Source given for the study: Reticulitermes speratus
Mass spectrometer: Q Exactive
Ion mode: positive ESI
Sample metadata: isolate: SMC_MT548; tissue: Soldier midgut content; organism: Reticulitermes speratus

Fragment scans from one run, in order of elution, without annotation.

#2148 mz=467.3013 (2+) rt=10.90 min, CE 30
73.0290;110
73.0654;40
80.0553;39
87.0449;188
89.0606;999
90.0635;45
91.5946;44
102.0681;162
107.0709;51
124.0812;67
131.0707;57
133.0863;794
149.1176;125
155.0995;82
164.1047;50
177.1123;300
221.1388;84
283.1755;38

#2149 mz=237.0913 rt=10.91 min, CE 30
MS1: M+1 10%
78.9979;89
97.0082;375
106.9925;577
111.0239;113
111.9849;102
125.0030;999
130.9790;96
134.9870;312
139.0552;82
149.0387;92
152.9977;782
156.0110;79
167.0498;362
174.0217;80
177.0341;205
179.1436;81
195.0446;211
237.0915;122

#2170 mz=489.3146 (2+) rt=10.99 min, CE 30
73.0292;123
80.0552;111
87.0448;177
89.0605;999
91.5910;107
102.0681;105
107.0711;80
109.3506;38
124.0811;104
128.1303;38
131.0702;54
133.0863;892
149.1175;145
177.1128;304
199.1278;52
217.2713;38
221.1372;88
407.7192;41

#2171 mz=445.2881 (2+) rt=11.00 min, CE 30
69.0705;47
73.0292;93
80.0551;97
87.0450;143
89.0605;999
91.5921;86
102.0683;159
107.0710;74
124.0811;95
131.0710;48
133.0863;791
134.0900;68
149.1176;108
155.0993;82
164.1062;41
177.1128;254
199.1268;58
221.1396;64

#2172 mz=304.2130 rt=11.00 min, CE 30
69.0707;288
71.0499;22
111.1174;999
112.1207;81
199.1697;67

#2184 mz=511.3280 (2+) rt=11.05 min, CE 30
73.0291;74
87.0450;122
89.0605;999
91.5941;109
102.0680;83
107.0711;75
124.0809;84
131.0708;86
133.0863;800
142.9198;67
149.1178;174
177.1121;315
178.1146;71
221.1382;91
408.1772;71
608.9702;67
671.4230;74
852.8712;84

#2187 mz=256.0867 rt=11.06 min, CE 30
128.9505;859
130.9792;228
131.9740;373
133.4601;166
145.9655;361
148.9891;224
156.0117;228
163.0755;421
163.9771;495
165.9926;279
172.9171;234
174.0212;999
186.9920;309
189.0074;370
192.9777;285
216.0667;275
229.4521;262
239.1483;269

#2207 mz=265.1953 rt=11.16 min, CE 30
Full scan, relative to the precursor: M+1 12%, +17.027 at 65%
59.0500;143
78.9976;132
84.0755;53
84.9603;111
87.0445;112
90.9774;173
97.0082;999
127.0733;404
132.0449;106
139.0555;351
139.0731;490
149.0236;78
163.0282;161
181.1011;166
190.9619;55
199.0464;64
222.9610;134
225.1026;126

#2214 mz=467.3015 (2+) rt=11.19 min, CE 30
73.0293;105
80.0556;122
87.0449;148
89.0605;999
90.0638;51
102.0682;71
107.0712;64
124.0811;77
131.0707;67
133.0863;839
134.0896;71
149.1177;105
155.0994;57
175.0971;38
177.1123;305
221.1400;43
283.1784;49
327.2531;72

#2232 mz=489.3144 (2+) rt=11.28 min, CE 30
73.0291;102
80.0554;95
87.0448;163
89.0605;999
91.5897;54
91.5955;90
102.0680;134
107.0712;52
117.0917;51
124.0809;79
131.0703;87
133.0863;914
146.0942;51
149.1180;100
155.0991;63
164.1057;53
177.1121;329
221.1396;96

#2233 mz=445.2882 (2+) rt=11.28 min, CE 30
69.0703;45
73.0289;104
80.0552;131
87.0448;112
87.0813;42
89.0605;999
90.0639;53
91.5930;96
102.0682;117
124.0817;87
133.0863;751
134.0903;43
149.1176;102
155.0997;149
177.1128;325
221.1387;89
359.0290;61
679.8065;44

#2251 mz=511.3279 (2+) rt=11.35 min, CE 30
73.0291;93
87.0448;100
89.0605;999
91.5908;159
102.0682;64
117.0908;59
124.0810;67
133.0864;903
146.0945;74
149.1179;101
155.0996;75
177.1123;304
221.1390;82
307.0654;70
321.2624;67
582.9980;69
816.0251;73
931.1484;65

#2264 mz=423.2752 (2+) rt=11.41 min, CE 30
73.0291;114
79.2001;108
80.0552;220
89.0605;999
90.9772;214
91.5905;215
91.5960;220
102.0682;132
112.0558;125
133.0863;924
149.0240;115
167.8792;124
177.1129;266
255.5178;112
263.6090;121
311.0159;116
473.7564;122
538.7748;125

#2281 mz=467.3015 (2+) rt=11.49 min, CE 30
73.0294;113
80.0553;92
87.0449;163
89.0606;999
90.0638;46
91.5941;56
102.0683;118
107.0711;91
124.0811;77
131.0702;36
133.0864;819
134.0894;66
149.1176;135
155.0996;88
177.1124;360
199.1258;82
221.1389;82
327.2528;66

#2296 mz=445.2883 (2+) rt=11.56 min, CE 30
73.0292;106
73.0653;47
80.0555;64
87.0448;97
89.0606;999
90.0640;47
91.5941;84
102.0681;135
107.0709;49
124.0810;101
133.0864;718
134.0896;52
146.0949;45
149.1175;144
177.1120;219
199.1260;52
221.1386;86
265.1655;50

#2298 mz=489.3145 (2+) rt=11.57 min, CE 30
73.0292;84
80.0553;112
87.0449;146
89.0605;999
90.0636;38
91.5897;37
91.5951;89
102.0682;90
124.0811;77
131.0708;64
133.0863;755
134.0892;50
149.1177;135
155.0992;84
177.1122;237
199.1261;71
221.1379;46
283.1777;48

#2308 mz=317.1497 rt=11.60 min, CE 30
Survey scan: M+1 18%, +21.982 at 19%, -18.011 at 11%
59.0373;74
85.9309;72
86.8775;76
96.9495;76
106.0660;999
111.1177;103
120.8748;78
132.0447;686
150.0551;614
224.9268;137
225.1024;869
226.1065;144
236.8773;157
236.9294;167
252.9218;142
265.9849;99
274.9321;105
294.9699;188

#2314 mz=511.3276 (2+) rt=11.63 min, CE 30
73.0294;79
80.0558;88
87.0448;126
89.0605;999
91.5933;290
102.0681;103
131.0703;79
133.0863;888
141.4666;65
149.1186;76
155.0991;73
175.0975;68
177.1128;253
207.6483;74
221.1379;75
284.9469;69
470.2535;67
918.8314;69

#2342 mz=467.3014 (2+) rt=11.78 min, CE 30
73.0291;100
80.0553;81
87.0450;126
89.0605;999
91.5935;54
102.0681;96
107.0712;63
124.0812;45
131.0704;43
133.0863;737
134.0896;50
146.0942;41
149.1178;110
155.0997;72
164.1051;36
177.1121;271
199.1262;39
221.1384;82

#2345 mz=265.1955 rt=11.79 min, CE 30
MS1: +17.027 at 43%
59.0500;166
78.9979;227
84.9605;222
87.0445;113
90.9772;163
97.0082;999
127.0734;593
135.0031;102
139.0554;518
139.0728;629
149.0238;182
163.0282;213
172.9525;73
181.1021;165
205.0743;97
222.9612;92
225.1035;114
241.0914;79

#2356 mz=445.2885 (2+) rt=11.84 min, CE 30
69.0707;55
73.0291;70
80.0555;103
87.0447;134
87.0813;56
89.0606;999
90.0638;62
91.5906;69
102.0683;118
124.0809;54
131.0702;48
133.0863;718
134.0893;81
149.1176;137
155.0986;72
177.1129;295
199.1261;55
221.1389;93

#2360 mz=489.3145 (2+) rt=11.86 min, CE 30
73.0291;71
80.0555;51
87.0449;150
89.0606;999
90.0636;40
91.4437;42
91.5930;87
102.0682;79
107.0710;94
124.0807;134
131.0714;42
133.0863;817
149.1178;136
155.0993;73
177.1126;354
185.1642;38
199.1264;50
221.1387;80

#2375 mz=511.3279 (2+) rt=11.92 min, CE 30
73.0288;77
87.0447;204
89.0605;999
91.5910;128
91.5958;82
102.0683;85
133.0864;893
149.1181;137
177.1125;283
199.1277;85
202.2679;76
221.1399;112
265.1653;93
416.2512;82
432.1743;173
449.1642;84
650.2950;93
705.5343;87

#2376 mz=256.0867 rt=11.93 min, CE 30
128.9507;999
130.9791;305
131.9742;321
136.2096;168
146.9611;363
156.0111;312
161.3199;181
163.9762;318
170.1426;214
174.0215;830
183.1021;293
186.9927;249
197.1004;203
206.0235;298
216.0679;522

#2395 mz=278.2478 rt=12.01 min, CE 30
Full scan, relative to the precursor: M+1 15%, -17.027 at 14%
57.0709;85
67.0551;37
81.0706;71
90.9771;25
95.0862;72
109.1017;49
121.1013;26
123.1170;28
135.1172;21
149.0236;999
167.0345;28
172.9539;34
191.0702;73
209.0811;134
213.9415;31
243.2111;28
261.2211;55
278.2483;23

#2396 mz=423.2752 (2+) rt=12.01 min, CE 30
72.1958;82
73.0291;105
87.0445;138
89.0605;999
90.9770;175
91.5942;103
94.8522;79
107.0709;94
116.4817;83
127.1124;136
128.4215;85
133.0864;614
149.0233;92
149.1183;98
177.1126;259
218.4857;100
570.9125;102
742.8140;92

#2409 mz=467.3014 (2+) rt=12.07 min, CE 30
73.0291;109
73.0656;55
80.0553;122
87.0450;154
89.0606;999
90.0636;56
91.5905;43
102.0683;129
107.0710;48
124.0813;83
131.0708;48
133.0863;955
146.0940;51
149.1177;111
155.0988;75
168.1073;44
177.1124;334
221.1389;72

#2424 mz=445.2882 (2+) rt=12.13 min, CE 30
73.0290;121
80.0555;134
87.0447;133
87.0814;62
89.0605;999
91.5928;154
102.0681;129
107.0709;61
124.0814;98
131.0705;55
133.0863;875
134.0896;69
149.1179;136
155.0993;99
177.1127;345
199.1265;79
221.1388;58
283.1746;55

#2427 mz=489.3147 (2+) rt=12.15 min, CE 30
73.0291;107
80.0552;115
87.0446;146
89.0605;999
90.0635;69
91.5919;91
102.0681;108
107.0714;70
124.0812;94
133.0863;854
134.0899;59
149.1178;127
175.0983;62
177.1121;367
199.1264;50
203.1286;45
221.1390;90
283.1769;44

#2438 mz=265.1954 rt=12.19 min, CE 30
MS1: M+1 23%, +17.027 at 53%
59.0501;163
78.9976;101
84.9603;218
90.9774;142
97.0082;999
102.9701;50
115.0753;71
127.0733;576
135.0033;54
139.0554;387
139.0726;475
145.0180;97
149.0236;76
163.0282;124
181.1016;167
199.0451;87
222.9625;92
225.1031;145

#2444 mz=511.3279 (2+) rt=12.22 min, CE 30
73.0292;149
87.0450;169
89.0606;999
91.5936;173
102.0680;99
107.0710;128
133.0862;900
134.0898;107
149.1178;118
155.0996;127
177.1128;324
199.1255;90
283.1754;86
331.9405;84
531.0453;90
853.9517;93
917.4574;96
1018.2898;120

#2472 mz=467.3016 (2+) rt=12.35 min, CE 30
73.0291;108
73.0656;46
80.0553;73
87.0448;168
89.0605;999
91.5940;38
102.0681;85
107.0708;75
124.0811;65
133.0863;781
134.0896;50
149.1180;104
155.0997;69
175.0963;51
177.1122;308
199.1261;84
221.1393;65
283.1750;42

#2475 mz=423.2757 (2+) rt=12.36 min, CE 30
65.6861;75
73.2495;98
79.5170;78
89.0605;999
90.9774;137
91.5912;261
102.0681;120
103.4286;81
133.0864;592
149.0238;95
149.1181;118
177.1126;273
189.3250;99
221.1369;123
255.7066;83
375.9678;95
580.1268;127
639.5568;109

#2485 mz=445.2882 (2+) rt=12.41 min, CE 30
69.0707;53
73.0291;82
80.0554;105
87.0447;130
89.0605;999
90.0636;56
91.5914;109
102.0683;75
124.0811;104
131.0709;72
133.0862;754
134.0901;57
149.1177;91
177.1123;279
199.1248;68
221.1391;60
283.1770;42
362.9320;49

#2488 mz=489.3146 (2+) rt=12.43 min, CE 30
73.0294;73
80.0552;55
87.0449;185
89.0605;999
91.5927;104
102.0680;109
107.0712;60
124.0811;83
131.0711;43
133.0863;847
134.0898;61
149.1177;80
155.0990;41
177.1124;230
199.1258;76
221.1389;53
283.1752;48
326.4960;42

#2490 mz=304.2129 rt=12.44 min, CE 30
69.0706;290
111.1174;999
112.1207;79
199.1695;64

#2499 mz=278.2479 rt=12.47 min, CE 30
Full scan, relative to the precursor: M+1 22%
57.0708;89
81.0706;33
95.0862;36
109.1018;31
149.0236;999
154.9419;24
167.0342;25
172.9530;35
191.0707;90
209.0813;117
213.9417;31
261.2217;32

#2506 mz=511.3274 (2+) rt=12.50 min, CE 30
73.0292;83
78.2198;69
80.0552;111
87.0448;229
89.0606;999
91.5907;79
102.0680;179
107.0710;91
133.0864;975
140.5053;85
149.1176;158
162.9763;79
175.0970;103
177.1120;377
196.9545;87
221.1387;164
443.9743;96
545.7703;89

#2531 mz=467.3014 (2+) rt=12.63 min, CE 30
73.0293;114
73.0655;44
80.0552;95
87.0448;130
89.0606;999
90.0638;45
91.5925;107
102.0682;126
107.0709;86
121.1224;35
124.0812;54
131.0710;62
133.0863;869
134.0896;54
149.1179;115
155.0994;63
177.1122;269
221.1386;63

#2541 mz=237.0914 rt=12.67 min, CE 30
78.9977;72
97.0083;335
106.9926;628
111.0243;85
111.9847;97
125.0030;999
134.9872;353
139.0546;131
149.0239;77
149.0384;102
152.9978;793
167.0497;389
174.0216;74
177.0340;246
179.1431;101
195.0450;259
209.0975;92
237.0916;110

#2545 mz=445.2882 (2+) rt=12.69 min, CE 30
69.0707;46
73.0293;117
73.0653;54
80.0555;122
87.0447;134
89.0606;999
91.5940;89
102.0682;119
117.0907;53
124.0814;94
131.0709;46
133.0862;961
134.0906;49
149.1176;142
155.0989;82
177.1123;297
199.1248;54
221.1395;70

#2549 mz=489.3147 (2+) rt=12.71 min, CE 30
73.0291;108
80.0553;98
87.0449;222
89.0606;999
91.5949;84
102.0682;142
107.0711;68
124.0810;103
131.0710;53
133.0864;938
134.0894;78
149.1177;116
154.7962;43
155.0999;91
177.1126;303
178.1171;49
199.1251;62
221.1387;56

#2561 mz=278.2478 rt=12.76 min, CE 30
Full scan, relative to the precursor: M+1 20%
57.0708;84
81.0705;39
95.0864;38
109.1018;30
149.0237;999
154.9428;20
167.0348;39
172.9529;36
191.0706;70
209.0813;123
213.9410;29
214.9993;22
243.2115;21
261.2212;44

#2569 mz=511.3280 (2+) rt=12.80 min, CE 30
73.0291;126
87.0445;215
89.0606;999
90.0633;89
91.5915;151
102.0681;112
103.5988;71
133.0863;874
149.1176;128
149.6656;81
155.1002;88
167.1486;77
177.1128;330
351.2271;74
416.8122;89
633.6756;101
674.0942;91
787.9965;118

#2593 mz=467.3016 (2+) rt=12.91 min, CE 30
73.0292;121
73.0656;36
80.0551;86
87.0451;115
89.0605;999
90.0638;55
91.5943;84
102.0681;90
107.0710;68
124.0810;92
131.0704;53
133.0862;813
134.0896;68
149.1176;110
155.0992;75
177.1125;313
199.1254;52
221.1403;54

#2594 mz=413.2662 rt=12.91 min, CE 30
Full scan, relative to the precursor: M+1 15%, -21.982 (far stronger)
62.9077;585
73.0381;605
79.9590;617
80.0915;662
90.9774;769
130.0211;615
241.2805;744
269.0140;999
276.2039;666

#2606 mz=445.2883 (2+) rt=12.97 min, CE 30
69.0705;65
73.0292;118
73.0656;56
80.0551;138
87.0447;123
87.0809;49
89.0605;999
91.5942;70
102.0682;109
107.0707;84
124.0808;68
133.0863;854
134.0893;56
149.1178;153
155.0991;84
177.1125;249
186.1208;50
221.1391;128

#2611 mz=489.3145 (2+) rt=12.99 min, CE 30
73.0291;91
80.0554;125
87.0450;167
89.0605;999
90.0637;60
91.5926;88
102.0683;93
107.0709;60
133.0865;831
149.1177;106
155.1001;152
164.1056;41
177.1125;211
199.1257;46
265.1619;45
283.1742;40
327.2028;40
503.6701;50

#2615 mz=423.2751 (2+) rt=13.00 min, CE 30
62.2948;84
80.0554;105
87.0448;153
89.0607;999
90.9775;207
91.5950;327
95.4844;85
102.0680;178
112.0850;95
114.4061;92
133.0865;832
149.0238;159
149.1181;166
163.8064;91
177.1125;197
531.1184;106
637.6140;119

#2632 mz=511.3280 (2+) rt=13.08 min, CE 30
73.0291;110
80.0553;65
87.0449;200
89.0606;999
91.5927;120
97.7639;60
102.0682;94
107.0709;80
124.0808;69
124.6878;63
133.0863;850
146.5546;67
149.1179;132
177.1128;278
208.7479;69
292.1926;62
353.3659;68
888.4667;66

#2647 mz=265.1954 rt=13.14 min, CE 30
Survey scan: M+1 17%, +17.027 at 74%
59.0500;174
78.9977;77
84.9604;197
87.0446;73
90.9773;188
97.0082;999
102.9712;69
127.0731;442
135.0033;83
139.0552;347
139.0726;452
145.0173;72
149.0240;55
163.0288;158
181.1022;144
219.8661;61
222.9615;127
225.1039;159

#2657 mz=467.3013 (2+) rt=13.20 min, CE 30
73.0289;96
80.0552;93
87.0450;139
89.0605;999
91.5902;53
102.0679;134
107.0710;69
124.0814;121
131.0707;50
133.0862;806
134.0898;69
149.1177;126
155.0996;63
177.1125;282
199.1259;47
221.1383;69
239.1495;45
283.1743;42

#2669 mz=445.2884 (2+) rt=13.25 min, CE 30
73.0290;54
80.0553;99
87.0447;149
87.0811;45
89.0605;999
90.0635;46
91.5937;65
102.0680;80
107.0710;70
133.0863;730
149.1178;142
151.0969;39
155.0993;78
177.1125;318
199.6264;44
221.1378;85
359.0301;50
496.0285;41

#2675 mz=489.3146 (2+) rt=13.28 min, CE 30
73.0290;104
80.0551;91
87.0449;171
89.0606;999
90.0636;57
91.5904;47
91.5960;72
102.0681;104
124.0811;99
133.0863;889
134.0896;67
149.1176;112
155.0995;51
175.0974;43
177.1122;270
221.1387;67
283.1764;60
327.2017;43

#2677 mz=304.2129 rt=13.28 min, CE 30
69.0707;290
111.1174;999
112.1207;78
199.1696;70

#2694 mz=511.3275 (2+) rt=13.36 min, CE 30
73.0290;70
73.0650;73
80.0550;87
87.0450;117
89.0606;999
89.8691;69
91.5937;141
98.6341;75
102.0681;108
133.0863;819
149.1182;83
166.3643;70
177.1126;325
202.1561;75
268.3033;77
289.2354;87
471.9771;89
487.4702;81

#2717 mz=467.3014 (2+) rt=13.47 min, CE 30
73.0291;81
80.0553;122
87.0449;163
89.0605;999
91.5932;71
102.0681;162
107.0712;63
124.0811;56
131.0710;49
133.0864;838
134.0899;56
146.0939;50
149.1176;124
155.0997;57
177.1123;336
199.1258;60
221.1383;95
283.1759;61

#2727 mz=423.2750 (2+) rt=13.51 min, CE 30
71.3368;84
75.8175;92
87.0448;132
89.0605;999
90.2377;84
90.9774;107
91.5931;268
110.2630;103
127.1120;180
133.0866;836
146.5939;90
149.0236;144
167.6153;103
177.1125;373
216.6058;110
252.1219;106
316.9467;112
654.7216;114

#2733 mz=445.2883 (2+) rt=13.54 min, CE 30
73.0292;60
80.0551;91
87.0446;128
87.0810;57
89.0606;999
91.0579;50
91.5939;74
102.0683;116
107.0707;70
124.0811;129
131.0708;54
133.0864;919
134.0901;49
149.1178;125
155.0997;100
177.1123;346
221.1384;50
702.1161;49

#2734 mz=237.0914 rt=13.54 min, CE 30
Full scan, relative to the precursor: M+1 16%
78.9977;93
97.0083;326
106.9926;512
111.0240;112
111.9850;98
125.0031;999
130.9793;80
134.9874;361
139.0547;92
149.0240;100
149.0385;107
152.9979;710
167.0500;297
177.0340;252
179.1434;96
195.0449;220
209.0962;94
237.0920;131
